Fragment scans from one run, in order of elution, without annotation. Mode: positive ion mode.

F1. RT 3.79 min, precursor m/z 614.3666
89.0593	91
113.0501	20
117.0945	23
133.0855	100
140.1003	17
153.0483	17
166.0891	17
173.0937	16
177.1138	32
184.0774	51
188.0996	30
189.1115	21
221.1416	68
227.1589	18
232.1295	28
234.1461	16
235.7922	23
254.1386	20
261.1449	32
294.8259	19
298.1653	18
310.0788	37
349.1984	21
353.1982	42
355.1144	19
368.2104	18
391.8237	20
415.2503	19
435.2190	17
509.2188	20
602.0259	20
607.3628	19
610.8332	67
611.3382	71
612.3029	33
612.3471	51

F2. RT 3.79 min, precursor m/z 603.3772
89.0609	100
95.0574	19
102.0665	19
117.0928	48
125.0955	26
131.0678	15
131.0973	16
133.0849	54
144.0747	28
146.0927	23
155.0995	24
166.0891	24
175.0977	17
177.1128	65
188.1021	32
206.1364	18
207.1007	15
221.1357	17
232.1360	22
243.1535	24
271.0804	24
275.1186	17
276.1545	24
285.1385	21
290.0977	21
291.1749	15
295.1477	24
365.2003	23
437.2167	20
482.2836	17
529.3215	19
574.3527	17
599.3615	16
600.3354	39
601.3405	46
601.6666	25

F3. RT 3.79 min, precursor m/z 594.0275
87.0455	10
89.0596	79
102.0710	14
117.0957	9
124.0815	13
133.0852	77
137.0617	10
143.1100	13
146.0771	11
146.0952	18
155.0992	70
177.1129	100
184.0738	16
188.1035	10
189.0605	12
193.0904	10
199.1234	52
217.0848	16
217.1216	11
221.1423	30
243.1093	9
243.1546	13
265.1402	14
265.1689	13
267.1556	11
276.1512	14
280.1628	10
283.1548	9
309.1829	9
315.2328	10
393.2305	18
537.2902	10
563.3184	10
591.2819	14
591.3201	46
592.3179	14

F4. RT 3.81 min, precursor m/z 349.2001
82.0759	9
83.0511	6
95.0488	5
123.1201	6
125.0958	4
131.0364	5
137.0989	7
145.0151	4
145.0999	6
149.0912	5
152.0677	4
156.1105	4
167.0782	5
175.0643	7
183.0657	4
184.1122	4
189.0835	6
190.0900	9
208.1038	4
209.0883	5
219.1141	4
223.0961	4
233.1179	6
246.1126	5
247.1340	5
268.1064	5
281.1815	4
291.1590	12
292.1565	4
295.1931	7
305.1663	4
312.2212	5
330.1715	4
338.0988	4
347.1849	16
349.1984	100

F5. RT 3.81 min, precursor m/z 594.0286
80.0548	16
89.0554	21
101.0599	20
102.0698	35
133.0873	63
142.0932	25
147.0658	21
155.0939	22
177.1127	68
181.0517	20
185.0891	29
209.1659	24
221.1371	100
227.1248	17
229.1167	20
239.1409	18
243.1468	16
251.1222	25
259.1221	18
285.1718	18
291.1683	16
329.2116	18
379.2166	30
381.2204	25
385.2538	16
405.2142	20
418.6838	17
435.2762	21
451.7495	19
493.2726	20
536.2219	18
541.9957	16
563.3156	16
564.3213	16
591.3094	78
592.3018	41

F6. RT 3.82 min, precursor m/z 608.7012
87.0449	48
89.0610	76
101.0574	21
103.0706	22
107.0863	19
117.0938	33
133.0889	100
146.0886	30
149.0976	20
153.1006	18
155.1015	37
177.1106	39
184.0752	34
198.1257	20
205.0892	20
221.1388	46
234.1149	26
243.1556	39
266.0483	22
280.1505	20
309.1115	26
309.1908	26
323.1813	19
347.1833	33
353.1109	44
365.2263	24
410.1309	23
427.2137	21
434.1880	19
470.7232	19
544.2160	21
578.7768	20
591.3284	33
605.3424	41
606.3221	20
606.3704	27

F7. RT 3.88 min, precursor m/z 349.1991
85.0645	1
101.0614	3
115.0767	2
123.0443	2
139.0766	2
143.1046	1
145.1007	1
146.1031	1
151.1097	1
157.0604	1
165.1277	2
167.0655	2
169.1070	3
180.0941	2
183.0978	2
191.1164	2
204.8049	2
205.1721	1
210.9059	2
214.0318	2
219.1065	2
251.1875	2
261.1078	1
262.1109	2
273.0064	1
280.1227	2
285.1978	2
293.2088	2
315.1104	2
315.2065	2
325.2119	2
329.1396	2
333.1719	2
333.2066	4
347.1822	4
349.1989	100

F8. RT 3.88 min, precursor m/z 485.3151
83.0503	9
87.0414	14
89.0595	47
103.0751	9
123.0422	14
131.0668	9
133.0854	100
153.0798	10
155.0804	21
165.0928	13
175.1151	9
177.1154	21
183.1036	16
191.0696	14
207.1323	9
209.1165	10
221.1374	11
235.0983	11
235.1520	11
241.0230	9
247.1478	9
266.1189	9
275.1270	11
285.0994	11
291.6815	9
317.1755	11
323.1943	9
325.1474	20
393.1281	11
409.2611	10
451.2830	14
475.2762	12
482.2685	11
482.7757	22
483.2238	24
483.2621	43

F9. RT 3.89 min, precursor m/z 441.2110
99.0869	3
112.0863	3
125.1212	2
126.0981	2
127.1161	2
136.0791	2
139.0130	3
142.0857	5
166.0986	3
167.0561	2
183.0978	4
191.1280	3
193.0831	3
220.0803	3
221.1410	3
223.1298	3
253.1075	4
261.0795	2
267.1305	3
276.1937	2
281.1355	3
293.0942	2
297.1295	3
347.1854	3
358.1398	3
367.1866	3
387.2559	4
394.2256	2
400.1565	3
403.2043	4
405.2614	2
416.1374	3
420.2960	2
439.2248	10
439.2631	7
441.2108	100

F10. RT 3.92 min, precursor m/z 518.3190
75.0466	27
89.0610	100
97.0680	27
99.0376	25
117.0897	32
124.0839	34
127.0763	27
129.0633	25
130.0830	24
133.0868	87
135.0756	37
143.1081	52
146.0900	51
151.0258	29
152.0627	31
155.0974	51
167.0394	27
177.1149	34
198.0900	26
221.1387	86
227.1261	27
253.1564	34
255.1334	27
257.1447	29
277.1349	27
283.1569	28
288.1317	25
311.1551	32
355.1763	25
383.7303	26
417.2406	41
481.3246	37
503.2258	26
503.3419	25
515.2639	55
515.2894	43

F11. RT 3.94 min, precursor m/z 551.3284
80.0539	5
87.0416	5
89.0612	15
90.0629	5
124.0826	9
133.0839	20
137.0538	5
144.0770	8
146.0950	6
147.1038	5
155.0974	14
161.1142	5
166.0894	8
175.1009	5
177.1078	12
188.1093	8
199.1315	8
207.0967	5
221.1415	9
227.1406	4
254.1453	8
279.1607	7
279.8358	4
291.1223	5
349.2035	6
351.1836	4
395.2121	4
437.2536	5
457.1605	4
513.3124	5
533.2915	6
548.3076	16
548.8279	5
549.3031	27
549.3709	7
551.3213	100

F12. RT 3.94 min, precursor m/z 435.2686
80.0478	3
85.0266	3
89.0610	4
109.0637	3
123.0375	4
149.0977	3
158.0920	3
160.1101	3
179.1024	4
190.1286	3
197.1088	3
197.1694	3
199.0971	3
221.1172	3
227.1226	4
228.1318	4
231.1242	5
235.0991	3
251.0669	3
251.1241	4
252.0989	3
263.1241	4
272.1049	3
305.0942	3
319.1518	15
377.2350	7
378.1871	6
401.2168	7
414.2127	3
417.2604	5
419.2471	5
421.1826	3
428.3614	3
433.1613	3
433.2487	28
435.2700	100

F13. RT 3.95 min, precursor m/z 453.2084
80.0553	4
87.0623	3
124.0856	6
127.0725	5
133.0860	8
138.0975	4
155.0985	8
169.1179	3
173.0804	4
177.1194	5
183.0947	8
184.1059	3
195.0297	4
195.1008	7
199.0904	3
217.1199	4
235.0998	5
250.1635	5
251.1182	5
252.1351	4
307.1854	4
309.1667	10
310.1743	9
388.2095	5
393.2139	4
395.1385	5
415.2544	4
417.1695	4
417.2543	4
433.2578	10
435.2355	6
435.2632	6
437.1583	4
450.2620	6
451.2652	78
453.2070	100

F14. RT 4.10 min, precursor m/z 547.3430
80.0553	28
89.0610	100
109.0746	27
115.0738	20
124.0803	74
133.0870	82
134.0940	21
137.0598	29
139.0751	29
151.0131	21
155.0994	19
166.0870	26
167.1121	24
168.1052	18
177.1125	71
178.1140	24
194.0848	20
195.1064	18
197.1110	18
207.1506	22
210.1233	26
221.1384	21
256.8140	20
289.1494	21
321.0997	18
323.1335	27
335.1849	27
335.2127	29
387.8571	22
433.2333	29
493.3091	36
511.2921	23
527.3187	18
544.3161	55
545.2402	22
545.2991	48

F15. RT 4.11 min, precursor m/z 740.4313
104.1119	7
133.0822	3
136.0820	4
149.0977	4
184.0720	100
185.0796	10
203.0843	5
245.0647	8
249.1479	4
253.1239	4
254.1357	4
265.1117	4
283.0797	4
283.1957	4
301.1077	7
349.1557	6
361.1784	4
373.1960	4
376.0640	4
381.1814	6
387.1743	4
389.2360	6
415.2054	6
423.2544	4
462.1115	4
471.1860	13
517.5776	4
536.1572	4
623.3323	4
722.4250	7
724.3365	4
725.8491	4
736.8526	4
737.4192	8
738.3823	12
740.4361	31

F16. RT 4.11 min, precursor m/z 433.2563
97.1021	7
107.0869	4
125.0963	21
135.0568	3
135.0778	3
171.1027	20
172.1044	8
189.1093	4
190.1165	6
195.1019	3
195.1515	4
196.9881	3
209.0654	3
209.1173	4
218.1512	3
221.1542	4
227.1278	68
228.1272	5
229.1553	3
245.1402	100
246.1433	18
247.1496	3
251.1216	3
333.1589	5
363.2306	3
376.0974	3
397.2263	17
413.2179	4
415.2323	56
416.2337	9
417.2221	5
417.2923	4
431.2492	13
433.2581	59

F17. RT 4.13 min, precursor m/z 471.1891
87.0336	8
89.0600	18
123.0838	9
131.0891	20
133.0633	8
137.1036	8
140.1174	7
143.0011	8
153.1075	10
158.0585	11
163.1105	7
186.0891	8
209.0595	8
213.0855	11
227.0608	26
229.0718	9
233.1631	8
238.2033	8
245.0715	21
247.1192	10
251.1736	8
259.1432	10
285.1396	15
291.1230	12
301.0970	13
309.1513	11
351.1575	8
379.1458	10
397.2556	9
417.2233	8
421.2408	8
455.2258	9
468.2492	25
469.2762	19
469.3131	9
471.1894	100

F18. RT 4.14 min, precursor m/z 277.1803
109.1019	6
115.0388	6
120.0824	10
121.1009	15
124.0826	17
125.0950	12
131.0831	10
139.1037	13
145.1018	6
151.1092	7
153.0804	7
157.0192	8
161.1274	7
165.0853	9
167.1072	12
181.1624	10
191.1312	11
201.0755	8
210.0511	6
211.0733	12
213.0537	7
213.1635	6
227.0788	8
230.9703	7
231.1156	9
231.1380	6
231.1811	9
232.1394	8
243.2064	7
248.1301	9
256.1038	10
257.1404	9
259.2068	7
261.1406	7
269.1745	9
277.1823	100

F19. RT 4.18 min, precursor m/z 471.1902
97.0622	9
97.1048	9
111.0793	11
119.0834	8
125.0940	8
133.1037	7
135.0817	13
143.1037	8
171.0358	9
188.0775	8
197.0927	7
199.0762	10
208.0638	10
209.0498	16
209.1169	7
221.1275	10
227.0605	45
227.1291	20
228.1235	7
231.1260	11
245.0678	22
246.0800	14
260.0310	8
260.1534	8
263.0808	8
301.0959	24
318.8442	7
319.0985	9
360.1766	8
435.2779	7
455.2296	20
456.2468	7
461.2390	7
468.2489	21
469.2559	17
471.1906	100

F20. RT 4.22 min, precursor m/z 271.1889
84.9642	4
99.9860	4
111.0827	4
128.0560	3
143.1039	3
145.0995	3
151.1406	4
154.0889	3
156.0616	4
160.0880	3
161.1320	3
175.1086	3
178.1198	4
179.1424	3
187.0198	5
189.0667	5
192.0092	4
208.1197	4
212.0954	4
213.1659	4
214.0674	5
214.0890	3
215.1254	4
217.1952	3
221.0720	3
227.1082	5
231.1175	3
247.0857	4
249.1003	4
251.0983	3
251.1382	4
252.1568	4
252.2038	4
255.1546	3
269.1100	3
271.1886	100

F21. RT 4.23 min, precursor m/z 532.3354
89.0584	65
107.0917	31
133.0851	100
141.0988	24
149.0563	27
166.0857	24
173.1301	25
177.1157	34
180.1041	50
189.1202	23
221.1390	27
259.1102	23
261.1498	30
263.1243	36
277.2005	30
307.1480	23
309.1587	23
324.2346	23
335.1547	26
374.2310	26
393.1864	26
417.2556	28
419.2366	28
441.1840	29
471.3102	25
475.2654	28
477.2816	60
481.2989	22
488.6617	28
501.3200	24
512.3269	22
515.2564	40
518.2963	24
529.2787	36
529.3248	43
530.3000	30

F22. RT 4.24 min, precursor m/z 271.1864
77.0135	6
109.0927	10
135.1180	10
147.0786	6
157.1198	7
161.0950	7
165.0217	7
173.0697	11
177.1173	11
185.1324	5
206.8900	7
213.0838	9
227.0422	5
233.0485	8
239.0646	11
241.7547	11
242.0932	10
261.1291	6
262.8106	6
271.1878	100

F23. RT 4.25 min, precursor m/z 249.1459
85.0706	10
109.0653	5
113.0629	6
117.0033	6
123.0353	6
126.0989	4
135.0141	5
151.1097	3
158.0037	4
159.0278	4
163.1101	3
167.1020	4
172.0794	5
173.0810	7
174.1369	6
180.0802	6
191.1377	3
200.9852	7
203.0279	4
203.0934	3
204.1639	4
205.0523	3
205.1232	4
207.1426	5
219.1037	7
220.0670	5
230.1570	3
231.1358	6
233.1578	7
239.1112	5
247.0906	6
249.1471	100

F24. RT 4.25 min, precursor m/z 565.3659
87.0446	9
89.0631	6
101.0668	6
103.0719	6
113.0620	7
115.0744	7
117.0892	6
132.0693	5
133.0856	7
141.0851	6
151.0689	5
153.0942	7
158.0920	5
173.1144	11
177.0965	5
193.1231	8
229.0703	5
245.1193	6
267.1613	8
309.1495	6
311.1765	6
317.2108	5
339.0959	7
345.2230	5
349.1957	11
350.2068	5
363.2122	7
365.1943	7
393.2568	5
403.2008	5
407.2039	5
421.1828	6
545.3022	5
562.3459	13
563.2860	20
563.3519	100

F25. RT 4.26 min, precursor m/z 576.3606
89.0595	67
90.0631	48
119.0868	54
131.0690	77
133.0842	59
133.1078	54
146.0948	60
148.1251	46
157.0999	61
159.0910	61
161.0963	55
177.1080	95
213.1062	83
231.1257	59
247.0924	100
303.2056	46
305.1646	59
309.1685	44
318.1857	49
333.1928	54
335.1722	59
337.1596	63
341.0980	44
343.1844	44
364.2216	46
369.1992	57
415.2375	59
461.2401	74
463.2682	78
519.2932	67
557.3573	51
561.3065	57
572.8216	49
573.3050	96
573.3349	81
574.3668	48

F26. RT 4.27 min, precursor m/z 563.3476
89.0606	19
99.0821	8
108.0747	7
111.0773	10
133.0870	16
137.0602	9
147.1071	8
155.1024	7
168.0572	7
172.0845	11
177.1116	14
180.1107	10
213.1395	7
225.1040	7
233.1100	8
247.1009	10
263.1573	7
281.1036	7
321.1610	12
321.1839	9
326.1508	7
335.1794	12
370.1774	8
379.2307	7
393.2308	7
434.3287	8
481.2657	7
485.7862	7
489.2835	10
503.2973	8
543.3397	7
546.6155	7
560.3395	14
561.2986	62
561.3391	77
563.3484	100

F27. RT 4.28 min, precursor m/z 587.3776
89.0599	100
133.0869	75
143.1065	21
155.0969	21
168.1044	37
173.1167	21
177.1095	38
191.1296	19
198.1355	18
200.1025	28
209.1155	19
219.0957	18
235.1380	26
245.1371	22
283.0901	20
291.1924	24
293.1876	26
294.1408	26
325.2163	20
329.2016	25
349.1882	30
411.1747	21
415.2333	22
429.1958	21
434.2251	19
489.3067	18
531.2774	21
531.3210	23
535.2620	22
558.0301	26
567.3315	21
584.0250	30
584.2825	25
584.8370	33
585.2990	48
585.6716	52

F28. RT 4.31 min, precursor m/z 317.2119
81.0689	9
83.0907	9
95.0855	19
110.1027	8
117.0633	9
123.1192	21
135.0725	12
143.1040	9
145.0186	10
149.1017	19
150.0990	20
151.0507	9
159.1152	13
163.1098	9
165.0698	9
167.1050	10
168.9844	9
171.1206	13
189.1220	13
190.1242	11
197.1285	10
204.1214	9
206.0705	11
240.1334	9
245.1121	9
253.1947	12
257.1513	14
268.1937	9
271.2003	53
273.2101	11
279.1629	9
299.2036	25
302.7600	12
315.1617	22
315.1931	21
317.2140	100

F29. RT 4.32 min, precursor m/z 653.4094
89.0608	22
99.0468	24
124.0802	27
125.0748	22
133.0945	32
153.0857	15
159.1037	17
163.1169	17
173.1128	40
177.0571	16
177.1017	28
198.1125	17
199.1476	19
230.1238	17
249.1497	21
250.7966	17
258.0574	17
271.1760	17
301.1020	17
305.1897	15
308.1549	17
315.2008	15
333.1699	15
351.2153	14
358.0128	14
365.0710	16
453.2358	16
465.3006	20
471.7241	16
594.3392	15
635.2562	15
637.3239	18
639.2877	23
650.3774	33
651.3098	23
651.3766	100

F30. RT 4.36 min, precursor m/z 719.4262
99.0770	10
121.0993	15
133.0809	9
137.0267	8
139.0650	9
158.0927	9
163.1148	9
169.0940	8
173.1106	12
174.0912	9
247.1292	8
270.0882	11
277.2090	9
279.1823	10
303.1626	9
327.0913	8
367.1706	10
372.1443	10
391.1550	17
423.2024	9
449.2640	10
453.2584	9
463.2661	9
493.2146	9
499.2751	13
499.7591	10
523.2441	12
571.2001	9
595.3196	12
602.3185	9
713.0172	10
715.4208	12
716.3624	11
716.4249	13
717.4160	22
719.4326	100

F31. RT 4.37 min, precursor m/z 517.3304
80.0528	27
87.0425	27
89.0624	38
95.0847	37
123.0797	35
125.0975	29
133.0818	60
158.1192	29
159.0641	29
161.0653	26
169.1056	26
173.1089	26
179.1056	37
183.0964	32
189.1105	29
210.1237	26
253.1149	28
291.1531	34
313.1768	30
314.1461	33
333.1639	31
335.1792	26
346.2324	29
346.6721	29
419.1959	29
457.2693	26
458.4883	36
459.2844	29
481.2899	29
483.2659	30
502.7704	28
503.3381	50
503.9347	26
515.2580	46
515.2977	100
515.4139	26

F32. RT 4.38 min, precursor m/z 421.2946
89.0619	5
109.1023	5
113.1032	4
125.0591	5
139.0902	4
145.0989	4
147.1030	4
149.0990	6
155.0839	9
183.1377	5
187.1093	4
194.0890	5
211.0281	4
213.2020	4
223.1016	5
229.1485	5
257.1544	4
275.0851	5
291.1868	5
294.1523	4
298.1576	4
304.1399	5
307.1878	4
323.1603	4
360.0865	5
380.2071	5
384.1732	7
399.1564	7
403.1985	5
403.2701	8
403.2923	11
404.2980	4
405.2344	5
417.1592	5
419.2411	61
421.2897	100

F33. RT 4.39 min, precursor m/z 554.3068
107.0683	10
115.0771	10
127.0794	12
133.0599	10
143.1084	14
155.0895	9
173.1034	10
173.1313	11
177.1051	21
184.0743	33
185.0767	21
189.0893	12
191.1436	9
209.0561	10
209.1161	16
215.0592	13
215.7903	9
244.0790	11
248.0906	13
251.1253	18
277.2083	12
291.1553	12
293.0692	11
293.1349	10
323.1984	13
335.1893	12
339.7083	10
433.2089	11
517.3157	10
535.2906	11
536.6309	10
536.9605	10
551.2771	10
551.3194	100
552.3273	46
554.3108	34

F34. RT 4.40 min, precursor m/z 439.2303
87.0469	6
121.0994	6
123.0399	7
127.0693	6
157.1044	6
157.1221	8
162.1097	5
183.1051	5
187.0951	5
189.1452	5
191.0221	5
195.1409	5
225.1359	6
226.1236	6
237.1322	5
239.1465	8
243.0965	5
245.0896	5
267.1573	7
271.1314	5
285.0196	10
287.0200	5
294.1201	6
347.1723	5
379.2044	5
403.2271	6
405.2782	6
421.3022	5
423.1252	7
436.2748	9
436.3201	5
437.1640	5
437.2054	7
437.2502	18
437.2744	20
439.2321	100

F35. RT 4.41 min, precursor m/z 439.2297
87.0508	4
115.0700	5
121.1002	4
133.1018	6
135.0371	4
135.1157	5
139.0525	5
145.1023	7
161.0573	5
171.1032	4
175.1131	6
191.0472	5
195.1145	5
208.1473	6
211.0832	4
233.1395	4
235.1090	5
235.1879	4
246.1250	5
249.1344	4
252.1309	4
267.1185	7
268.1134	5
283.0831	5
293.1762	4
309.1429	7
312.1264	14
373.2043	5
392.2633	5
397.1827	5
421.3073	6
423.1151	6
436.2945	12
437.2138	14
437.2941	12
439.2315	100

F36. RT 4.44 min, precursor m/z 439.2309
110.0700	2
125.1139	2
137.0977	3
151.0779	2
153.0539	2
153.0988	2
155.1026	2
159.1171	3
175.1047	3
178.1131	2
179.1094	2
207.1481	2
208.1458	2
229.1469	3
245.1525	2
249.1508	2
267.1177	3
271.1703	3
283.1674	3
294.1191	2
295.1208	2
303.1345	2
321.2527	2
323.2209	2
330.7745	2
339.6808	2
384.2566	3
405.2278	2
423.2390	2
424.2358	2
425.3049	2
428.2505	2
436.2723	7
437.2141	6
437.2574	11
439.2301	100

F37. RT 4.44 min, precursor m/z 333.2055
100.9958	24
107.1042	32
108.0877	27
121.0650	32
123.0415	24
147.1200	33
149.0200	22
149.0988	24
157.0661	19
161.1366	29
171.0818	20
173.1367	29
177.0143	27
193.1202	20
199.1507	29
203.1814	25
204.0649	29
213.0880	20
219.1317	21
220.1436	26
221.1177	19
233.1104	25
235.1269	24
241.1975	31
245.0667	22
254.1673	21
259.2331	38
277.1781	24
287.2050	27
297.1426	37
311.1361	21
313.1908	19
320.6582	31
327.1685	21
331.1216	25
331.1879	100

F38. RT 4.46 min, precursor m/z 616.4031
89.0604	33
99.0461	27
133.0853	45
204.9730	20
208.9262	16
212.9146	24
213.1151	24
223.9351	16
228.9084	23
229.9193	31
243.9487	18
245.9368	17
248.9161	33
267.9444	31
268.9248	17
269.9402	22
285.9510	18
287.9473	30
289.9413	38
290.9266	33
309.9476	23
311.9460	21
331.9559	45
351.9586	26
373.2084	17
373.9696	21
393.9704	66
413.9895	20
455.2119	20
455.9883	35
475.9904	16
477.9851	46
540.0034	100
558.0158	49
613.3254	80
614.3256	43

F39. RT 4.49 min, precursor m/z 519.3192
87.0452	12
111.0826	8
118.0763	8
125.1007	7
129.0880	10
146.0642	8
151.0399	6
157.0900	15
162.0888	7
170.1025	8
184.0724	6
191.0603	8
213.1155	6
217.0828	8
217.1439	10
227.0669	6
232.1259	8
235.1568	7
267.1974	7
285.1026	6
303.1980	11
317.1889	8
335.1794	7
345.2336	10
352.1617	6
355.1930	8
359.2080	14
373.2233	33
382.2518	9
461.2972	8
483.2522	7
499.2734	10
501.3140	20
503.3312	7
517.2914	59
519.3256	100

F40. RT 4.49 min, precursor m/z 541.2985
83.0488	8
89.0572	26
101.0584	8
125.0982	20
145.1055	8
163.1493	8
173.1245	10
177.1258	8
195.0979	10
211.1367	8
223.0999	8
231.1354	8
247.1881	8
253.1564	8
259.1579	14
277.1768	15
313.1960	12
318.1935	10
337.1680	13
342.2246	8
345.2296	12
355.2188	8
385.6789	13
489.3505	10
505.3578	9
509.2784	13
509.3181	8
523.3098	8
527.2897	9
533.6537	10
535.5238	9
538.3351	9
539.2562	12
539.2824	13
539.3173	21
541.2974	100
